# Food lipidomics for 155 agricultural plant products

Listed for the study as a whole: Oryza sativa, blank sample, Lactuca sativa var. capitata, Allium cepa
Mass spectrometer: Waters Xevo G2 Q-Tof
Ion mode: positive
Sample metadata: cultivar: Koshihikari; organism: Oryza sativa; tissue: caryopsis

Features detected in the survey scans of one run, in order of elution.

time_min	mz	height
4.65	656.577	9.5e2
4.65	201.120	8.0e2
4.67	227.129	1.8e3
4.67	753.611	9.9e2
4.67	604.539	7.8e2
4.67	556.499	7.7e2
4.67	209.118	7.2e2
4.67	773.626	6.8e2
4.67	428.381	6.5e2
4.69	157.089	8.8e2
4.69	749.610	8.6e2
4.69	193.147	8.3e2
4.69	776.618	8.0e2
4.69	228.132	6.7e2
4.69	255.196	6.4e2
4.72	646.538	1.8e3
4.72	812.616	1.7e3
4.72	399.341	9.0e2
4.72	647.556	8.6e2
4.72	153.091	7.3e2
4.72	215.134	6.2e2
4.73	653.468	1.7e3
4.73	211.135	1.2e3
4.73	277.220	8.5e2
4.73	338.342	7.5e2
4.73	774.611	1.3e3
4.73	157.085	8.6e2
4.74	660.555	1.1e3
4.74	596.529	1.0e3
4.74	423.392	6.7e2
4.74	274.164	6.4e2
4.77	787.612	1.1e3
4.77	229.142	9.4e2
4.77	271.155	6.8e2
4.77	139.076	6.7e2
4.79	205.080	1.3e3
4.79	606.542	9.4e2
4.79	190.961	7.5e2
4.81	195.104	8.2e2
4.81	620.524	7.6e2
4.81	309.228	6.7e2
4.83	207.161	9.0e2
4.83	589.428	7.7e2
4.83	293.177	6.8e2
4.85	592.519	9.3e2
4.85	547.477	8.3e2
4.85	772.626	7.9e2
4.85	245.138	6.8e2
4.86	183.101	1.5e3
4.86	201.111	9.4e2
4.86	762.599	9.2e2
4.86	229.147	8.5e2
4.89	393.289	7.7e2
4.89	211.095	7.3e2
4.90	137.094	9.8e2
4.90	139.048	9.4e2
4.90	141.091	8.8e2
4.90	773.630	8.2e2
4.90	197.119	7.0e2
4.92	217.195	1.5e3
4.92	593.532	9.4e2
4.92	195.066	8.2e2
4.93	622.545	1.1e3
4.93	629.450	1.1e3
4.93	225.149	9.2e2
4.93	603.460	9.1e2
4.93	630.453	7.5e2
4.93	591.499	6.0e2
4.95	280.158	7.0e2
4.98	449.335	8.6e2
4.98	198.156	8.2e2
4.98	205.084	7.5e2
4.98	573.488	7.3e2
5.01	190.956	1.5e3
5.01	1199.974	1.4e3
5.01	723.411	1.3e3
5.01	814.635	1.2e3
5.04	118.072	6.4e2
5.04	193.145	6.1e2
5.08	444.401	1.0e3
5.08	776.622	9.6e2
5.08	428.379	6.3e2
5.08	559.466	6.1e2
5.12	420.323	1.3e3
5.12	188.958	1.3e3
5.12	395.366	1.2e3
5.12	295.216	8.3e2
5.12	167.109	6.0e2
5.15	253.143	6.9e2
5.18	111.091	6.6e2
5.21	251.189	1.5e3
5.21	244.155	8.2e2
5.21	271.150	6.8e2
5.21	591.445	6.3e2
5.21	255.166	6.2e2
5.22	579.439	1.2e3
5.25	263.240	1.6e3
5.25	260.150	9.4e2
5.25	281.248	9.2e2
5.25	197.118	8.2e2
5.25	599.530	8.0e2
5.25	116.108	7.7e2
5.25	246.168	6.8e2
5.29	229.141	1.1e3
5.29	371.306	8.1e2
5.32	598.530	6.5e2
5.36	727.433	1.5e3
5.36	692.596	1.1e3
5.36	262.167	7.0e2
5.39	828.650	7.0e2
5.42	427.384	9.4e2
5.42	213.113	6.8e2
5.45	625.544	1.7e3
5.45	662.571	1.0e3
5.45	195.067	7.4e2
5.45	710.589	7.4e2
5.47	197.121	7.2e2
5.47	139.052	7.0e2
5.47	111.079	6.1e2
5.48	251.187	1.5e3
5.49	211.131	1.2e3
5.49	155.110	7.7e2
5.51	806.645	9.5e2
5.51	399.347	9.1e2
5.51	225.110	8.8e2
5.51	283.150	6.4e2
5.51	600.560	6.0e2
5.52	188.956	1.6e3
5.52	229.145	8.6e2
5.52	371.315	7.5e2
5.52	702.616	6.4e2
5.53	209.114	1.1e3
5.53	157.086	9.6e2
5.53	171.105	8.0e2
5.53	187.095	7.6e2
5.53	237.179	6.9e2
5.55	411.396	7.6e2
5.55	239.129	7.0e2
5.56	1187.019	1.5e3
5.56	922.756	7.6e2
5.56	930.783	6.5e2
5.58	1182.060	1.4e3
5.58	601.539	8.6e2
5.58	565.514	7.9e2
5.58	923.783	6.5e2
5.58	686.596	6.5e2
5.60	683.601	1.8e3
5.60	728.637	1.2e3
5.60	597.530	9.5e2
5.60	614.482	8.4e2
5.62	738.634	9.7e2
5.62	167.109	7.9e2
5.62	309.223	6.8e2
5.62	207.162	6.4e2
5.64	229.141	1.2e3
5.64	428.385	6.7e2
5.69	710.622	1.3e3
5.69	729.446	1.0e3
5.69	638.355	8.9e2
5.69	782.446	6.7e2
5.69	253.143	6.4e2
5.69	639.397	6.3e2
5.72	271.153	6.3e2
5.72	187.130	6.2e2
5.75	681.615	1.4e3
5.75	709.607	1.2e3
5.75	710.597	6.7e2
5.78	197.116	7.0e2
5.78	185.083	6.8e2
5.78	119.086	6.2e2
5.80	444.407	6.7e2
5.80	809.654	6.6e2
5.82	685.526	1.3e3
5.82	103.112	1.0e3
5.82	205.085	8.7e2
5.83	671.646	1.6e3
5.83	692.620	9.2e2
5.83	627.576	7.5e2
5.85	452.481	1.3e3
5.85	251.188	1.3e3
5.85	626.573	1.1e3
5.85	213.113	8.4e2
5.85	902.748	8.2e2
5.85	173.082	7.8e2
5.85	671.621	7.2e2
5.86	229.145	1.4e3
5.86	926.746	9.9e2
5.86	832.684	8.1e2
5.86	850.702	7.5e2
5.86	795.610	7.3e2
5.87	855.688	1.1e3
5.87	253.177	7.2e2
5.87	288.177	7.1e2
5.87	453.476	6.1e2
5.87	902.753	1.1e3
5.87	141.089	1.0e3
5.87	859.637	7.8e2
5.87	626.563	1.4e3
5.87	399.345	9.8e2
5.87	137.096	9.5e2
